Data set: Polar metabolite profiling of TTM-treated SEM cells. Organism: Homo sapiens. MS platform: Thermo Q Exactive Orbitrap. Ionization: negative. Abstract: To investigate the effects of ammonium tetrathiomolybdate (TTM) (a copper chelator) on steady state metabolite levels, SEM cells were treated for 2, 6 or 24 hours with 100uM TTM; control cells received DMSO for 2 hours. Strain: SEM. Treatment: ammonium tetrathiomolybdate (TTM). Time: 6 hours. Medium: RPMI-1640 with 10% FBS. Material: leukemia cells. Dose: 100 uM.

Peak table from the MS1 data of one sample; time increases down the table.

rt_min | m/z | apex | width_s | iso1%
17.46 | 237.124 | 7.5e5 | 351 | -
17.46 | 328.925 | 4.0e5 | 158 | -
17.46 | 310.902 | 2.8e5 | 68 | -
17.48 | 173.957 | 9.0e5 | 70 | -
17.48 | 174.954 | 5.4e5 | 79 | -
17.48 | 350.975 | 5.2e5 | 81 | -
17.48 | 252.998 | 2.8e5 | 20 | -
17.48 | 194.939 | 2.5e5 | 145 | -
17.52 | 250.947 | 2.3e5 | 85 | -
17.68 | 155.947 | 2.2e5 | 85 | -
17.72 | 364.990 | 2.2e6 | 8 | 14
17.72 | 279.052 | 1.1e6 | 5 | -
17.72 | 249.042 | 2.4e5 | 11 | -
17.76 | 268.993 | 3.2e5 | 23 | 12
17.82 | 335.016 | 3.5e6 | 6 | -
17.82 | 257.981 | 1.4e6 | 8 | -
17.82 | 166.054 | 1.2e6 | 67 | -
17.82 | 321.000 | 9.6e5 | 5 | -
17.82 | 128.035 | 9.5e5 | 44 | -
17.82 | 106.041 | 8.1e5 | 16 | -
17.82 | 217.035 | 7.1e5 | 5 | -
17.82 | 109.040 | 5.9e5 | 10 | -
17.82 | 288.949 | 5.0e5 | 5 | -
17.82 | 259.984 | 4.9e5 | 5 | -
17.82 | 308.981 | 4.7e5 | 5 | -
17.82 | 210.972 | 4.5e5 | 5 | -
17.82 | 293.051 | 4.4e5 | 6 | -
17.82 | 386.972 | 3.0e5 | 7 | -
17.82 | 165.996 | 2.7e5 | 10 | -
17.82 | 276.987 | 2.5e5 | 5 | -
17.82 | 201.040 | 2.4e5 | 10 | -
17.82 | 138.985 | 2.3e5 | 5 | -
17.90 | 188.020 | 3.3e5 | 78 | -
17.92 | 83.025 | 3.5e5 | 11 | -
17.96 | 279.052 | 4.6e5 | 11 | -
17.96 | 233.924 | 2.2e5 | 79 | -
18.04 | 364.990 | 1.9e6 | 7 | -
18.06 | 106.041 | 8.2e5 | 6 | -
18.06 | 109.040 | 5.3e5 | 5 | -
18.06 | 335.016 | 3.8e5 | 5 | -
18.06 | 204.913 | 2.3e5 | 58 | -
18.12 | 244.905 | 3.3e5 | 30 | -
18.12 | 310.877 | 2.4e5 | 14 | -
18.16 | 162.960 | 2.0e6 | 8 | -
18.18 | 146.966 | 4.5e5 | 11 | -
18.24 | 365.994 | 4.3e5 | 5 | -
18.28 | 166.957 | 3.6e6 | 5 | -
18.32 | 106.041 | 6.9e5 | 5 | -
18.32 | 109.040 | 4.7e5 | 6 | -
18.34 | 144.975 | 3.5e6 | 7 | -
18.34 | 83.025 | 2.9e5 | 7 | -
18.38 | 228.942 | 3.3e5 | 5 | -
18.40 | 944.023 | 2.2e5 | 7 | -
18.43 | 162.952 | 9.1e5 | 9 | -
18.43 | 228.942 | 6.0e5 | 24 | -
18.45 | 168.973 | 5.8e5 | 28 | -
18.47 | 131.968 | 3.2e5 | 21 | -
18.49 | 227.947 | 1.0e6 | 23 | -
18.49 | 232.924 | 7.2e5 | 26 | -
18.49 | 99.006 | 4.4e5 | 25 | -
18.49 | 365.994 | 3.4e5 | 13 | -
18.49 | 386.972 | 2.2e5 | 9 | -
18.51 | 96.988 | 3.6e6 | 10 | -
18.51 | 348.387 | 2.0e6 | 18 | 60
18.51 | 453.849 | 1.7e6 | 18 | -
18.51 | 368.383 | 1.6e6 | 16 | -
18.51 | 162.953 | 1.1e6 | 10 | -
18.51 | 162.966 | 6.5e5 | 28 | -
18.51 | 190.943 | 5.8e5 | 26 | -
18.51 | 82.975 | 5.5e5 | 22 | -
18.51 | 162.969 | 4.7e5 | 18 | -
18.51 | 188.930 | 3.9e5 | 8 | -
18.51 | 983.672 | 3.6e5 | 20 | -
18.51 | 710.272 | 3.0e5 | 16 | -
18.51 | 288.917 | 2.3e5 | 32 | -
18.53 | 652.789 | 3.6e6 | 17 | 9
18.53 | 665.779 | 2.9e6 | 21 | 13
18.53 | 632.793 | 2.8e6 | 18 | -
18.53 | 685.777 | 2.8e6 | 18 | 10
18.53 | 489.852 | 1.4e6 | 11 | -
18.53 | 253.926 | 1.3e6 | 23 | -
18.53 | 908.708 | 1.3e6 | 18 | -
18.53 | 844.724 | 1.2e6 | 16 | -
18.53 | 480.852 | 1.2e6 | 17 | -
18.53 | 399.883 | 1.1e6 | 18 | -
18.53 | 164.978 | 1.0e6 | 31 | -
18.53 | 246.942 | 7.7e5 | 25 | -
18.53 | 802.742 | 7.5e5 | 20 | -
18.53 | 864.721 | 7.2e5 | 16 | -
18.53 | 295.405 | 6.9e5 | 18 | -
18.53 | 182.988 | 6.6e5 | 31 | -
18.53 | 375.922 | 6.3e5 | 20 | -
18.53 | 792.242 | 5.8e5 | 8 | 49
18.53 | 243.978 | 5.5e5 | 25 | -
18.53 | 873.380 | 5.1e5 | 7 | -
18.53 | 739.259 | 4.9e5 | 14 | -
18.53 | 719.263 | 4.6e5 | 13 | -
18.53 | 686.278 | 4.3e5 | 14 | 62
18.53 | 356.998 | 4.1e5 | 9 | -
18.53 | 588.835 | 3.2e5 | 17 | -
18.53 | 692.783 | 3.2e5 | 20 | -
18.53 | 318.951 | 2.6e5 | 18 | -
18.55 | 270.942 | 3.4e6 | 26 | -
18.55 | 362.890 | 3.3e6 | 20 | -
18.55 | 237.932 | 3.1e6 | 18 | -
18.55 | 203.986 | 3.0e6 | 26 | 5
18.55 | 310.934 | 2.9e6 | 21 | 7
18.55 | 309.950 | 2.8e6 | 23 | 6
18.55 | 738.758 | 2.4e6 | 17 | -
18.55 | 376.906 | 2.4e6 | 21 | 6
18.55 | 402.883 | 2.3e6 | 18 | -
18.55 | 314.899 | 2.2e6 | 20 | -
18.55 | 758.756 | 1.9e6 | 18 | 14
18.55 | 187.955 | 1.8e6 | 28 | -
18.55 | 150.962 | 1.7e6 | 28 | -
18.55 | 416.898 | 1.6e6 | 20 | -
18.55 | 293.919 | 1.6e6 | 23 | -
18.55 | 211.952 | 1.6e6 | 21 | -
18.55 | 449.860 | 1.5e6 | 16 | -
18.55 | 791.741 | 1.5e6 | 15 | 19
18.55 | 359.891 | 1.5e6 | 18 | -
18.55 | 482.870 | 1.2e6 | 18 | -
18.55 | 383.888 | 1.1e6 | 20 | -
18.55 | 897.706 | 9.7e5 | 20 | -
18.55 | 230.947 | 8.9e5 | 21 | -
18.55 | 134.973 | 8.4e5 | 23 | -
18.55 | 163.994 | 8.3e5 | 21 | -
18.55 | 613.299 | 7.5e5 | 15 | -
18.55 | 560.316 | 6.2e5 | 17 | 99
18.55 | 522.862 | 5.9e5 | 17 | -
18.55 | 970.684 | 5.8e5 | 15 | -
18.55 | 465.855 | 5.8e5 | 20 | -
18.55 | 772.247 | 5.5e5 | 13 | 80
18.55 | 481.886 | 5.0e5 | 16 | -
18.55 | 950.688 | 4.8e5 | 29 | -
18.55 | 199.955 | 4.8e5 | 26 | -
18.55 | 168.961 | 4.8e5 | 23 | -
18.55 | 305.919 | 4.5e5 | 11 | -
18.55 | 180.960 | 4.5e5 | 17 | -
18.55 | 185.976 | 4.4e5 | 21 | -
18.55 | 102.990 | 4.2e5 | 31 | -
18.55 | 286.925 | 4.2e5 | 10 | -
18.55 | 345.912 | 3.7e5 | 7 | -
18.55 | 213.970 | 3.5e5 | 16 | -
18.55 | 100.989 | 3.4e5 | 13 | -
18.55 | 222.926 | 3.4e5 | 15 | -
18.55 | 138.999 | 3.3e5 | 20 | -
18.55 | 411.883 | 3.1e5 | 16 | -
18.55 | 91.639 | 3.1e5 | 18 | -
18.55 | 699.773 | 2.8e5 | 16 | -
18.55 | 505.847 | 2.7e5 | 17 | -
18.55 | 252.979 | 2.3e5 | 17 | -
18.55 | 306.921 | 2.3e5 | 22 | -
18.57 | 771.745 | 1.9e6 | 18 | 23
18.57 | 484.849 | 1.9e6 | 22 | -
18.57 | 335.016 | 1.6e6 | 9 | -
18.57 | 167.960 | 8.1e5 | 28 | -
18.57 | 555.825 | 7.7e5 | 16 | -
18.57 | 167.004 | 6.7e5 | 7 | -
18.57 | 574.819 | 5.3e5 | 15 | -
18.57 | 838.058 | 5.0e5 | 16 | -
18.57 | 124.983 | 3.2e5 | 26 | -
18.57 | 454.351 | 2.9e5 | 11 | -
18.57 | 225.968 | 2.7e5 | 23 | -
18.57 | 219.968 | 2.7e5 | 16 | -
18.57 | 595.817 | 2.5e5 | 21 | -
18.57 | 321.914 | 2.4e5 | 14 | -
18.57 | 91.637 | 2.4e5 | 17 | -
18.57 | 255.942 | 2.4e5 | 22 | -
18.59 | 401.369 | 1.9e6 | 17 | -
18.59 | 579.810 | 1.7e6 | 17 | 10
18.59 | 666.280 | 7.5e5 | 11 | -
18.59 | 188.930 | 3.8e5 | 5 | -
18.59 | 100.001 | 3.6e5 | 24 | -
18.59 | 180.926 | 3.4e5 | 21 | -
18.59 | 384.875 | 3.3e5 | 15 | -
18.59 | 845.225 | 3.2e5 | 22 | -
18.59 | 165.973 | 2.9e5 | 21 | -
18.61 | 296.919 | 3.3e6 | 22 | -
18.61 | 526.827 | 8.0e5 | 18 | -
18.61 | 270.928 | 7.6e5 | 22 | -
18.61 | 654.789 | 5.2e5 | 17 | -
18.61 | 732.092 | 4.6e5 | 9 | -
18.61 | 356.903 | 4.0e5 | 23 | -
18.61 | 739.760 | 3.7e5 | 9 | -
18.61 | 966.012 | 2.5e5 | 14 | -
18.61 | 817.397 | 2.5e5 | 14 | -
18.61 | 138.015 | 2.4e5 | 25 | -
18.61 | 878.210 | 2.4e5 | 26 | 79
18.63 | 124.001 | 1.9e6 | 17 | -
18.63 | 164.964 | 1.8e6 | 25 | -
18.63 | 468.854 | 1.4e6 | 20 | -
18.63 | 84.990 | 1.1e6 | 33 | -
18.63 | 123.971 | 6.1e5 | 29 | -
18.63 | 508.847 | 5.8e5 | 17 | -
18.63 | 633.294 | 5.8e5 | 10 | 62
18.63 | 244.962 | 4.6e5 | 23 | -
18.63 | 408.883 | 3.9e5 | 21 | -
18.63 | 646.789 | 3.8e5 | 11 | -
18.63 | 683.441 | 2.8e5 | 18 | -
18.63 | 590.813 | 2.8e5 | 21 | -
18.63 | 580.311 | 2.4e5 | 20 | 71
18.63 | 98.022 | 2.4e5 | 21 | -
18.63 | 314.918 | 2.2e5 | 21 | -
18.65 | 877.710 | 7.8e5 | 23 | 24
18.65 | 182.004 | 6.6e5 | 25 | -
18.65 | 378.885 | 5.8e5 | 16 | -
18.65 | 124.971 | 5.0e5 | 25 | -
18.65 | 860.050 | 4.8e5 | 14 | -
18.65 | 156.955 | 4.1e5 | 25 | -
18.65 | 388.887 | 3.9e5 | 6 | -
18.66 | 147.962 | 5.0e5 | 21 | -
18.66 | 226.017 | 3.4e5 | 16 | -
18.68 | 895.369 | 4.8e5 | 14 | -
18.68 | 191.950 | 3.8e5 | 21 | -
18.70 | 124.001 | 1.3e6 | 22 | -
18.70 | 789.405 | 4.7e5 | 24 | -
18.70 | 707.770 | 2.9e5 | 5 | -
18.72 | 364.990 | 7.4e5 | 10 | -
18.72 | 167.004 | 4.4e5 | 7 | -
18.72 | 767.415 | 3.3e5 | 23 | -
18.76 | 99.009 | 3.1e5 | 63 | -
18.80 | 83.025 | 4.1e5 | 8 | -
18.80 | 91.030 | 2.3e5 | 10 | -
18.86 | 335.016 | 2.7e6 | 5 | 16
18.86 | 167.004 | 8.0e5 | 6 | -
18.86 | 106.996 | 6.6e5 | 6 | -
18.86 | 286.918 | 5.0e5 | 7 | -
18.86 | 109.040 | 4.5e5 | 9 | -
18.88 | 106.041 | 6.3e5 | 5 | -
18.88 | 620.784 | 3.9e5 | 8 | -
18.88 | 567.801 | 3.2e5 | 9 | -
18.88 | 746.744 | 3.0e5 | 7 | -
18.88 | 726.748 | 2.9e5 | 8 | -
18.88 | 852.712 | 2.9e5 | 6 | -
18.88 | 779.732 | 2.3e5 | 8 | -
18.90 | 408.854 | 7.5e5 | 13 | 18
18.90 | 840.703 | 5.0e5 | 9 | 16
18.90 | 673.768 | 3.6e5 | 12 | 23
18.90 | 640.780 | 3.3e5 | 9 | -
18.90 | 693.763 | 3.2e5 | 9 | -
18.91 | 355.872 | 8.5e5 | 10 | -
18.91 | 628.771 | 7.9e5 | 10 | -
18.91 | 734.736 | 5.2e5 | 9 | -
18.91 | 946.666 | 3.0e5 | 9 | -
18.93 | 456.834 | 1.7e6 | 13 | 5
18.93 | 522.805 | 9.7e5 | 13 | -
18.93 | 562.799 | 6.4e5 | 10 | -
18.93 | 375.868 | 6.3e5 | 13 | -
18.95 | 856.676 | 2.7e5 | 9 | -
18.97 | 284.898 | 7.3e5 | 17 | -
18.99 | 95.986 | 2.2e6 | 6 | -
18.99 | 472.808 | 1.1e6 | 18 | 5
18.99 | 288.895 | 5.4e5 | 20 | -
18.99 | 644.745 | 4.7e5 | 8 | 18
18.99 | 293.898 | 4.5e5 | 19 | -
18.99 | 578.772 | 3.5e5 | 13 | -
18.99 | 363.859 | 3.3e5 | 9 | -
18.99 | 285.932 | 3.2e5 | 19 | -
18.99 | 253.905 | 3.2e5 | 19 | -
18.99 | 359.870 | 3.0e5 | 16 | -
18.99 | 750.712 | 2.9e5 | 8 | -
18.99 | 326.908 | 2.5e5 | 10 | -
19.01 | 538.779 | 6.5e5 | 15 | -
19.01 | 106.041 | 6.4e5 | 8 | -
19.01 | 424.828 | 3.3e5 | 12 | 20
19.01 | 766.685 | 3.1e5 | 8 | -
19.01 | 312.892 | 2.4e5 | 20 | -
19.05 | 366.844 | 2.8e6 | 22 | -
19.05 | 432.815 | 2.4e6 | 20 | 7
19.05 | 206.911 | 1.1e6 | 23 | -
19.05 | 246.903 | 8.5e5 | 20 | -
19.05 | 368.841 | 4.2e5 | 20 | -
19.05 | 272.900 | 3.8e5 | 20 | -
19.05 | 220.944 | 3.3e5 | 23 | -
19.07 | 95.986 | 3.2e6 | 5 | -
19.07 | 166.936 | 2.8e5 | 25 | -
19.09 | 554.754 | 5.2e5 | 29 | -
19.09 | 660.719 | 3.2e5 | 32 | -
19.11 | 180.932 | 7.4e5 | 23 | -
19.11 | 488.781 | 7.1e5 | 22 | 8
19.11 | 450.787 | 3.5e5 | 20 | -
19.13 | 200.941 | 1.3e6 | 23 | -
19.13 | 194.908 | 1.2e6 | 18 | -
19.13 | 156.952 | 7.5e5 | 22 | -
19.13 | 304.869 | 5.2e5 | 14 | -
19.13 | 278.851 | 4.9e5 | 16 | -
19.13 | 187.934 | 4.5e5 | 23 | -
19.13 | 206.928 | 4.0e5 | 23 | -
19.13 | 205.916 | 3.9e5 | 20 | -
19.13 | 269.879 | 3.2e5 | 16 | -
19.13 | 97.984 | 3.1e5 | 24 | -
19.13 | 196.906 | 2.5e5 | 9 | -
19.13 | 594.746 | 2.3e5 | 25 | -
19.13 | 466.761 | 2.2e5 | 19 | -
19.15 | 342.825 | 2.6e6 | 18 | 3
19.15 | 236.861 | 2.2e6 | 16 | -
19.15 | 276.853 | 2.2e6 | 18 | -
19.15 | 72.970 | 2.0e6 | 22 | -
19.15 | 382.818 | 1.8e6 | 19 | 4
19.15 | 198.905 | 1.8e6 | 18 | -
19.15 | 448.789 | 1.6e6 | 21 | -
19.15 | 154.915 | 8.2e5 | 18 | -
19.15 | 464.763 | 8.1e5 | 16 | -
19.15 | 398.792 | 6.5e5 | 16 | -
19.15 | 161.957 | 5.3e5 | 23 | -
19.15 | 504.755 | 4.3e5 | 25 | -
19.15 | 288.874 | 2.7e5 | 15 | -
19.15 | 200.903 | 2.6e5 | 19 | -
19.15 | 309.872 | 2.5e5 | 18 | -
19.15 | 100.964 | 2.3e5 | 20 | -
19.15 | 292.827 | 2.3e5 | 15 | -
19.17 | 358.799 | 6.0e5 | 15 | -
19.17 | 238.859 | 4.6e5 | 16 | -
19.17 | 119.001 | 4.5e5 | 21 | -
19.17 | 141.973 | 4.3e5 | 26 | -
19.17 | 320.843 | 3.6e5 | 18 | -
19.23 | 570.728 | 3.7e5 | 30 | -
19.23 | 676.695 | 2.4e5 | 33 | -
19.40 | 106.041 | 6.6e5 | 12 | -
19.56 | 106.041 | 6.6e5 | 5 | -
19.56 | 83.025 | 4.1e5 | 5 | -
19.64 | 335.016 | 7.9e5 | 7 | -
19.66 | 83.025 | 3.6e5 | 5 | -
